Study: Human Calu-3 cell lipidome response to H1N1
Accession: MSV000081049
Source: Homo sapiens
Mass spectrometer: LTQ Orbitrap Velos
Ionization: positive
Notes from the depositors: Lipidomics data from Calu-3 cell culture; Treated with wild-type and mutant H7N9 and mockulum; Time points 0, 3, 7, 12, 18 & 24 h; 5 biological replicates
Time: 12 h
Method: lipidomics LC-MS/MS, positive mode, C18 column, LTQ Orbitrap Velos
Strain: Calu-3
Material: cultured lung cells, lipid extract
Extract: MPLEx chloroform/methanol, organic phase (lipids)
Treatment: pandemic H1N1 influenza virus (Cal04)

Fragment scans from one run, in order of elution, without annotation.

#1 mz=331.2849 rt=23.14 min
175.048 2
177.153 6
185.011 4
197.092 2
203.075 16
217.212 3
219.073 2
231.120 4
235.119 6
247.159 2
252.933 15
255.052 4
267.086 5
269.730 3
285.108 7
303.129 2
313.192 100
313.905 5

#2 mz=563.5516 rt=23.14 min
100.113 29
113.960 11
133.983 16
167.957 13
184.073 37
451.084 55
502.389 13
507.147 100
508.147 16

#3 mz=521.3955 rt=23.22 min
117.159 9
283.237 9
295.170 10
297.028 8
313.164 20
327.142 29
433.377 8
443.249 9
459.522 9
460.391 9
461.346 30
462.308 9
463.446 11
475.530 9
485.450 16
491.235 8
503.327 100
504.365 39

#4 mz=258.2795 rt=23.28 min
90.034 3
116.986 1
123.097 1
127.157 3
132.032 3
155.160 1
159.149 2
186.208 2
197.104 2
198.042 1
211.977 2
215.186 1
216.005 2
219.947 2
222.042 1
240.223 100
241.193 20

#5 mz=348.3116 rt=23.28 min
122.146 43
136.062 74
229.154 38
230.141 47
276.000 45
305.027 100
337.669 36

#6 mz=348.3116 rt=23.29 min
93.027 15
108.074 15
136.054 23
151.135 29
151.994 40
179.153 23
189.113 21
194.887 14
215.041 14
229.142 31
230.055 34
288.105 30
290.186 36
303.963 35
306.224 33
320.237 31
330.181 71
331.180 100

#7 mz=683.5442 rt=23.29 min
149.044 40
181.027 12
184.073 9
221.084 38
225.042 33
239.095 20
281.051 18
285.009 27
341.017 85
355.070 60
359.028 100
369.182 49
371.265 15
400.984 18
429.090 21
543.189 24
571.222 13
627.286 26

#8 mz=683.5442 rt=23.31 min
261.141 4
369.143 9
371.282 6
427.125 3
559.780 6
563.640 5
571.341 5
585.343 5
623.377 6
625.449 4
627.375 100
628.268 13
638.396 9
639.352 5
647.338 6
655.431 4
665.560 22
666.430 7

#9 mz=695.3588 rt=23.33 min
342.935 40
370.907 42
439.348 89
449.431 56
555.341 39
597.435 39
607.589 44
610.312 39
621.343 38
635.401 38
639.218 72
651.252 48
664.710 56
665.539 42
666.867 39
677.226 100
678.043 80
686.732 77

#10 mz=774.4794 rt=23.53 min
183.957 100
468.318 7
482.446 9
589.607 9
602.385 9
632.294 8
639.413 7
673.659 8
689.374 10
715.487 12
730.877 14
731.828 7
738.446 7
746.461 14
754.723 8
756.667 50
757.625 25
771.011 7

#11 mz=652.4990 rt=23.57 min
184.096 12
321.245 13
334.105 7
395.368 7
396.295 21
410.253 8
533.262 10
549.304 10
593.166 11
594.287 11
596.196 12
597.433 7
608.514 17
616.458 16
625.224 9
633.147 8
634.538 51
635.543 100

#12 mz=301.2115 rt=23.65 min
151.106 4
169.876 7
173.174 15
193.234 5
201.180 5
203.106 6
222.231 5
223.235 5
231.284 14
240.158 21
241.151 4
245.141 4
255.216 16
259.049 13
270.213 4
273.087 5
283.230 55
284.211 100

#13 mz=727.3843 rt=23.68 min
382.155 6
445.278 6
470.909 7
587.128 10
628.574 11
641.896 6
667.389 100
668.453 32
669.522 10
683.603 8
685.462 6
691.418 8
700.862 6
706.374 6
708.786 30
709.492 19
717.214 6
718.209 6

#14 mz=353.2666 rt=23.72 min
123.044 10
137.092 6
151.123 10
193.049 7
203.183 9
231.068 8
233.112 8
241.138 21
251.181 13
293.201 17
295.197 27
307.231 9
308.285 7
311.130 8
317.194 25
318.208 7
335.206 100
336.235 8

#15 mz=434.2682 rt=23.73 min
98.984 15
120.982 7
121.978 3
125.000 2
130.087 4
137.001 36
138.993 9
148.988 1
162.009 76
163.004 17
178.027 100
179.035 46
179.996 2
184.073 3
208.954 2
210.950 4
211.952 1

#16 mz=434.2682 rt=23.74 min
136.921 20
161.907 25
177.957 100
179.085 8
184.070 6
210.893 4
228.992 7
320.035 5
320.869 15
321.904 27
322.870 44
323.958 23
324.832 16
374.326 7
379.119 7
390.360 4
416.332 13
417.298 6

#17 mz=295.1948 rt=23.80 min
123.150 10
169.138 7
177.219 6
179.196 9
193.193 5
207.083 9
213.202 6
217.136 11
231.237 5
234.111 6
235.117 10
237.160 8
249.267 17
259.289 12
263.203 28
267.332 6
277.267 100
278.192 9

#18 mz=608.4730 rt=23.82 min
309.210 32
416.133 18
418.328 20
469.145 16
497.172 39
498.196 83
499.039 24
509.286 27
514.426 29
526.380 34
535.365 19
552.406 66
564.351 32
576.319 60
577.427 24
581.417 20
590.501 100
591.813 36

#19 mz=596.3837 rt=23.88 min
185.020 23
198.974 38
255.257 34
282.958 29
326.286 13
340.421 87
341.146 79
396.399 25
409.374 12
473.417 44
506.109 11
507.007 40
536.161 24
557.902 32
560.564 47
570.807 35
578.253 78
579.327 100

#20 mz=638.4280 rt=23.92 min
184.183 2
301.230 2
380.263 18
383.210 3
419.165 2
439.475 5
527.268 3
578.249 2
579.411 3
581.439 4
582.306 29
583.253 100
585.710 2
593.370 2
595.292 5
617.601 2
621.322 5
622.469 3

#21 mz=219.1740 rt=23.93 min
81.075 13
89.043 10
109.114 18
135.110 42
145.147 51
159.018 74
161.058 41
163.111 69
173.184 14
177.135 42
187.102 33
196.029 13
201.031 100

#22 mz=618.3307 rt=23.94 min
265.196 10
271.341 19
300.072 23
351.402 14
360.971 16
363.119 18
412.156 13
434.294 19
467.488 16
483.017 22
543.055 14
552.499 8
561.092 17
575.793 16
576.431 11
589.990 22
600.334 100
601.616 21

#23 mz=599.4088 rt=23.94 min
91.061 2
133.086 2
163.112 3
164.115 2
203.141 2
219.174 80
220.178 100
221.180 39
327.792 1
343.149 7
344.154 6
344.204 2
462.242 2
493.721 2
540.315 2
571.488 2
579.942 1
584.649 1

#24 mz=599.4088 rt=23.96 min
204.076 2
219.072 88
220.093 100
221.059 44
313.182 1
343.186 2
344.103 3
452.270 2
475.309 4
525.149 4
526.340 9
539.427 2
543.152 3
577.629 2
580.659 2
581.608 16
582.347 39
590.904 4

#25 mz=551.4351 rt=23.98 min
123.156 2
185.005 2
219.052 2
239.132 1
273.189 2
295.150 100
295.916 2
357.272 4
435.436 2
439.217 2
444.067 2
483.177 3
491.319 2
503.331 2
507.081 2
533.416 9
534.414 5
551.438 96

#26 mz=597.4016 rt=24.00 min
203.175 1
204.099 2
219.097 100
220.089 81
524.759 4
525.392 7
579.519 2
580.724 12
581.341 30

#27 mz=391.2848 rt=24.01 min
95.101 19
137.056 21
148.868 15
166.958 23
169.064 17
195.158 38
205.105 33
233.019 17
237.070 19
238.115 51
266.099 19
294.369 16
303.143 42
331.224 100
345.176 16
373.328 75
374.293 32
380.041 15

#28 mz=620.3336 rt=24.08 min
149.095 51
277.146 36
305.232 25
319.155 20
335.339 29
413.080 47
415.302 37
476.351 30
519.338 24
560.046 22
560.833 66
564.378 96
574.659 22
584.427 22
590.436 19
601.189 25
602.419 100
603.325 26

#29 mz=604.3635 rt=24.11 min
166.022 20
167.026 4
168.027 2
184.073 1
219.174 7
220.177 8
221.180 3
241.156 1
242.159 1
384.189 5
385.192 10
386.195 8
604.362 100

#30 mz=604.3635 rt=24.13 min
166.032 54
166.977 11
168.004 5
219.222 3
242.235 4
265.199 3
383.132 3
384.186 42
385.204 100
386.185 65
586.490 5

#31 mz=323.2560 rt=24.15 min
82.984 10
189.050 26
195.153 16
209.106 13
212.141 78
221.057 18
245.180 47
251.286 13
255.294 16
259.868 26
263.108 16
287.259 47
305.183 92
306.169 71
312.032 46
314.045 41
319.204 30
321.185 100

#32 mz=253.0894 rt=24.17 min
123.065 8
137.181 8
146.962 4
161.202 7
169.136 9
174.969 18
176.917 23
179.047 6
180.179 5
181.041 6
193.025 28
194.975 40
196.089 8
207.219 20
210.997 90
217.196 17
235.097 100
236.198 11

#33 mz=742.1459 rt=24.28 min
109.065 6
146.982 12
171.137 4
184.073 100
219.174 15
220.178 14
221.178 3
227.203 4
311.294 5
477.230 5
522.336 4
523.339 6
524.237 3
537.523 9
573.072 18
602.358 4
682.475 4
683.497 13

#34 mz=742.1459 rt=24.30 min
219.076 15
459.303 13
521.375 11
522.336 27
523.355 33
524.227 15
600.974 55
643.502 16
659.477 19
665.569 10
680.894 12
681.536 23
682.459 100
683.621 63
697.459 10
723.482 57
724.396 32
725.204 83

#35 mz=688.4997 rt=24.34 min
184.075 24
357.159 9
397.343 10
415.306 11
429.293 8
431.134 27
433.232 40
503.411 12
556.721 11
603.309 31
628.289 17
629.448 23
631.511 10
632.524 14
653.561 24
665.837 9
670.568 52
671.487 100

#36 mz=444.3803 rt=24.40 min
205.023 17
207.134 21
260.219 13
305.188 19
311.286 29
322.296 16
325.263 10
340.879 16
346.278 10
359.026 23
367.274 20
377.201 11
384.241 34
389.065 11
399.013 38
408.383 17
426.279 57
427.230 100

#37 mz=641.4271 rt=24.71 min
219.172 51
313.247 34
424.169 32
493.348 51
495.785 28
501.407 44
518.086 45
521.189 40
556.167 46
567.158 38
579.415 38
580.080 35
581.204 70
583.385 62
585.276 94
597.347 71
623.476 100
624.451 80

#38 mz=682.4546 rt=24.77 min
502.455 19
532.486 32
536.576 17
584.557 21
597.346 20
608.257 18
621.251 27
622.324 31
623.248 19
624.271 29
631.707 21
637.340 31
639.441 26
646.334 20
647.352 23
651.538 17
664.353 100
665.350 50

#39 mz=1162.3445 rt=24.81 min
482.132 10
496.444 7
600.119 14
602.131 100
656.186 16
657.208 23
658.082 54
793.695 6
794.411 6
1024.892 5
1075.548 16
1077.598 19
1079.358 7
1080.432 10
1101.411 8
1104.573 5
1133.884 6
1143.961 9

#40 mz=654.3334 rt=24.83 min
370.397 20
397.433 16
503.690 14
522.078 14
530.490 23
550.230 15
556.366 16
566.397 21
569.307 44
570.333 15
593.372 38
595.370 58
596.465 36
598.118 23
610.447 22
619.246 23
636.264 100
637.390 29

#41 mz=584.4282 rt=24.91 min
183.992 12
219.109 18
220.068 9
229.153 30
311.254 69
371.246 26
439.156 5
524.466 15
525.356 18
526.452 16
528.292 6
539.933 10
541.288 6
549.296 9
566.369 40
567.486 100
575.314 6
576.049 14

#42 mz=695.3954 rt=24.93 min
104.107 3
115.993 2
165.029 2
184.073 10
211.094 2
333.131 2
353.187 22
395.469 1
437.214 4
438.216 4
474.296 2
479.436 1
505.349 3
506.353 9
516.305 2
525.215 5
581.278 47
637.340 100

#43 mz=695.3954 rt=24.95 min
506.459 2
610.288 1
635.141 1
637.387 100
638.246 2
677.453 1

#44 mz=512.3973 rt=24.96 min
104.107 100
105.110 34
106.111 4
125.000 8
126.003 1
127.004 2
167.980 4
184.073 28
185.077 11
186.077 9
450.243 1
451.249 8
512.397 13

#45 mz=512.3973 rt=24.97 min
104.111 6
105.127 22
106.093 11
167.969 6
327.310 8
400.130 5
427.261 5
435.343 8
449.336 9
450.311 14
451.264 100
452.185 12
453.371 8
481.090 5
484.656 5
494.368 39
495.409 41
503.705 8

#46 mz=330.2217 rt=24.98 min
94.936 20
98.984 39
130.085 32
141.824 16
148.097 100
157.201 15
207.062 20
209.065 17
210.099 27
213.883 16
237.192 16
270.243 79
270.279 52
298.273 59
298.679 19
312.289 21
312.328 62
318.823 15

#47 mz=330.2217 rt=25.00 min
209.128 9
210.090 10
224.261 8
226.191 8
251.209 9
252.237 8
253.054 11
253.959 36
256.118 8
270.264 100
288.233 14
291.853 16
298.312 58
302.272 9
312.289 88
313.385 44
314.114 8
320.120 9

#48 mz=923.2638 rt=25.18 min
299.026 1
315.057 3
333.066 2
415.141 1
437.034 3
477.065 34
493.096 100
495.076 2
511.106 8
671.134 2
923.263 41

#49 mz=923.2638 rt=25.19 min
315.093 2
437.045 1
477.084 12
493.117 100
494.117 2
671.136 2
745.282 1

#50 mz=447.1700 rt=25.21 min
141.118 2
177.012 2
193.035 1
215.059 7
223.085 10
241.135 2
259.058 13
271.217 5
279.072 11
289.204 8
307.245 2
335.041 28
336.000 3
391.063 100
392.094 4
428.445 3
429.308 16
431.208 11

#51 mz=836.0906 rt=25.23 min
400.160 6
531.297 2
618.263 11
621.468 3
640.532 3
650.844 3
651.537 3
746.348 3
747.861 10
748.583 72
749.525 29
751.415 6
775.549 5
776.642 15
777.673 17
806.075 8
817.711 12
819.039 100

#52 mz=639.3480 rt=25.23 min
165.031 20
166.034 5
241.063 6
242.065 6
297.125 9
298.129 10
299.131 4
353.188 38
354.191 76
355.194 57
394.090 4
526.224 12
527.158 5
527.227 27
582.286 24
583.206 7
583.290 100
639.354 71

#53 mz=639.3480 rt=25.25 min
353.245 3
354.224 6
355.166 6
526.350 1
527.285 4
582.235 28
583.307 100
584.269 1
603.437 1
620.527 1
621.459 3

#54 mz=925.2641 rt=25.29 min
301.025 1
306.938 1
317.055 3
335.065 1
417.107 1
439.032 3
477.064 3
478.068 4
479.063 36
493.096 8
494.100 11
495.094 100
497.075 3
513.105 8
673.133 2
925.262 41

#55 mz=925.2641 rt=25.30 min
317.108 1
477.041 3
478.082 4
479.051 13
493.143 22
494.094 28
495.096 100
496.092 3
665.377 2
672.280 1
673.211 3
747.480 1
847.321 1
925.272 74

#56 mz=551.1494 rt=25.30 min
120.982 6
138.993 16
148.988 2
184.073 6
198.969 1
224.973 1
299.022 7
315.057 1
359.081 1
373.110 3
415.143 2
429.126 2
437.033 4
473.162 2
477.065 35
493.097 93
511.106 10
551.150 100

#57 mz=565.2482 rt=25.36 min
158.996 1
215.097 6
223.109 2
241.104 5
243.120 2
271.219 14
279.055 10
335.117 24
371.116 2
377.109 3
453.158 11
504.446 1
505.378 2
509.191 100
510.070 2
546.470 3
547.365 6
548.371 3

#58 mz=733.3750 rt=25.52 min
183.987 100
184.789 8
329.387 5
371.345 3
547.408 11
587.389 5
613.272 4
632.537 4
634.510 3
648.432 11
672.497 7
673.590 8
675.002 10
703.013 4
714.896 17
715.575 21
716.569 4
725.060 5

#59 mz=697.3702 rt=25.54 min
441.331 2
469.678 1
554.024 1
577.485 3
584.172 2
599.596 14
612.213 1
637.321 100
638.527 6
639.502 2
641.373 2
653.156 2
654.322 2
661.334 1
679.255 7
680.623 2

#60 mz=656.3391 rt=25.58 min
315.294 4
373.090 6
532.555 4
536.447 5
551.896 6
553.180 7
558.558 5
571.406 12
574.288 6
593.453 5
598.461 5
600.061 8
612.429 5
613.476 4
620.335 7
638.584 33
639.343 100
640.066 6
